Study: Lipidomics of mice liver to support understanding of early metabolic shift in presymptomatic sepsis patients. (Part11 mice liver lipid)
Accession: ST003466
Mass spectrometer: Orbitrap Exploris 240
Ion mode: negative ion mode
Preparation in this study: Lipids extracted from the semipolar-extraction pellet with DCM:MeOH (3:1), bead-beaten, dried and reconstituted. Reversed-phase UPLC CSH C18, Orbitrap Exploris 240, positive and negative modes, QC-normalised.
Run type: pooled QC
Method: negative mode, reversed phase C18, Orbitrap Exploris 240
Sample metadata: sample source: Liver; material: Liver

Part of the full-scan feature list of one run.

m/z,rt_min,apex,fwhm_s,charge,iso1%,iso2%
1247.306,14.67,2.7e5,3,-,-,-
1025.252,14.67,2.2e5,4,1,89,71
588.898,14.67,2.1e5,8,-,-,-
315.058,14.67,1.8e5,3,-,-,-
389.094,14.67,1.7e5,3,-,-,-
232.915,14.67,1.7e5,56,-,-,-
1313.187,14.69,3.7e5,4,1,48,-
1342.266,14.70,4.8e5,8,-,-,-
203.074,14.70,2.1e5,5,-,-,-
1379.231,14.70,1.9e5,17,1,136,-
743.139,14.71,1.7e6,6,1,61,58
1433.212,14.72,2.0e5,16,-,-,-
1453.260,14.74,2.9e5,9,-,-,-
1375.245,14.74,2.8e5,9,1,86,72
1499.158,14.74,2.4e5,16,-,-,-
1287.282,14.74,1.9e5,3,1,118,108
256.955,14.74,1.6e5,10,-,-,-
1434.213,14.76,2.6e5,21,1,109,-
493.242,14.77,1.6e5,7,-,-,-
1173.290,14.79,3.5e5,5,-,-,-
210.950,14.79,1.8e5,8,-,-,-
299.002,14.79,1.6e5,9,-,-,-
1174.291,14.81,4.3e5,4,1,93,63
1306.212,14.81,1.9e5,8,-,-,-
1225.227,14.82,6.3e5,7,1,67,53
1223.228,14.82,3.8e5,9,1,103,-
1405.326,14.83,8.3e5,3,1,114,-
1301.245,14.83,4.2e5,9,1,113,-
803.105,14.83,3.7e5,7,1,73,59
875.144,14.83,3.3e5,7,1,86,78
1416.225,14.83,2.4e5,3,-,-,-
1313.210,14.83,2.3e5,8,1,64,-
1366.205,14.83,1.8e5,13,-,-,-
893.156,14.83,1.8e5,9,-,-,-
1097.201,14.84,1.2e6,6,1,103,103
1283.194,14.84,3.2e5,5,-,-,-
1180.177,14.84,1.6e5,5,1,29,-
1086.129,14.85,6.6e5,7,-,-,-
1439.193,14.85,5.2e5,22,-,-,-
1028.160,14.85,3.6e5,7,-,-,-
1089.126,14.85,2.8e5,6,1,54,21
1455.319,14.85,2.6e5,4,1,120,-
1442.191,14.86,6.2e5,21,1,65,42
1254.212,14.86,2.7e5,5,1,38,-
241.056,14.87,4.2e5,4,-,-,-
299.043,14.87,3.4e5,4,-,-,-
1489.285,14.87,3.1e5,9,1,92,61
1247.305,14.87,2.9e5,3,1,111,-
1323.326,14.87,2.7e5,4,1,58,43
1025.250,14.87,2.5e5,4,1,85,83
225.025,14.88,1.6e6,4,-,-,-
240.059,14.88,6.1e5,4,1,10,-
298.047,14.88,4.5e5,4,-,-,-
951.233,14.88,2.5e5,5,1,87,99
387.097,14.88,1.8e5,3,-,-,-
1337.268,14.89,1.4e6,15,-,-,-
684.606,14.89,9.4e5,5,1,51,35
1487.289,14.89,1.8e5,8,-,-,-
711.625,14.90,3.2e5,5,1,48,-
1440.193,14.91,6.2e5,22,1,122,-
1375.246,14.94,2.1e5,9,1,93,-
1454.261,14.94,2.1e5,8,1,65,-
1451.262,14.94,1.6e5,9,1,128,-
461.116,14.96,3.0e5,5,1,41,22
1225.227,14.96,3.0e5,5,1,75,-
1223.228,14.96,1.8e5,5,-,-,-
299.002,14.96,1.7e5,8,-,-,-
1165.259,14.97,1.7e5,4,1,84,57
210.950,14.98,1.8e5,9,-,-,-
493.242,15.00,1.7e5,9,-,-,-
743.139,15.06,9.2e5,9,1,73,57
297.047,15.07,1.3e6,4,-,-,-
224.027,15.07,1.2e6,4,1,8,6
225.025,15.07,1.0e6,4,-,-,-
240.058,15.07,3.8e5,4,-,-,-
1277.301,15.07,3.1e5,7,1,112,-
241.056,15.07,2.8e5,4,-,-,-
298.047,15.07,2.6e5,4,-,-,-
1322.330,15.07,2.3e5,4,1,104,83
1025.252,15.07,2.0e5,4,1,92,85
299.043,15.07,1.8e5,4,-,-,-
1321.330,15.07,1.7e5,4,-,-,-
965.195,15.07,1.7e5,15,1,88,84
1488.288,15.08,2.4e5,15,-,-,-
1421.949,15.17,9.1e5,5,1,86,40
1443.932,15.17,3.1e5,4,1,90,45
341.049,15.18,1.6e5,7,-,-,-
493.242,15.19,2.8e5,7,1,25,-
299.002,15.19,2.4e5,7,-,-,-
256.955,15.19,2.0e5,8,-,-,-
210.950,15.19,1.9e5,8,-,-,-
221.025,15.20,3.4e5,10,1,7,-
1469.947,15.21,1.1e6,4,1,90,45
723.478,15.22,2.2e5,4,2,75,-
313.078,15.24,1.2e6,4,1,22,14
297.047,15.24,7.6e5,4,-,-,-
224.027,15.24,7.6e5,4,1,11,6
225.025,15.24,6.1e5,4,-,-,-
240.059,15.24,2.6e5,4,-,-,-
241.056,15.24,1.9e5,4,-,-,-
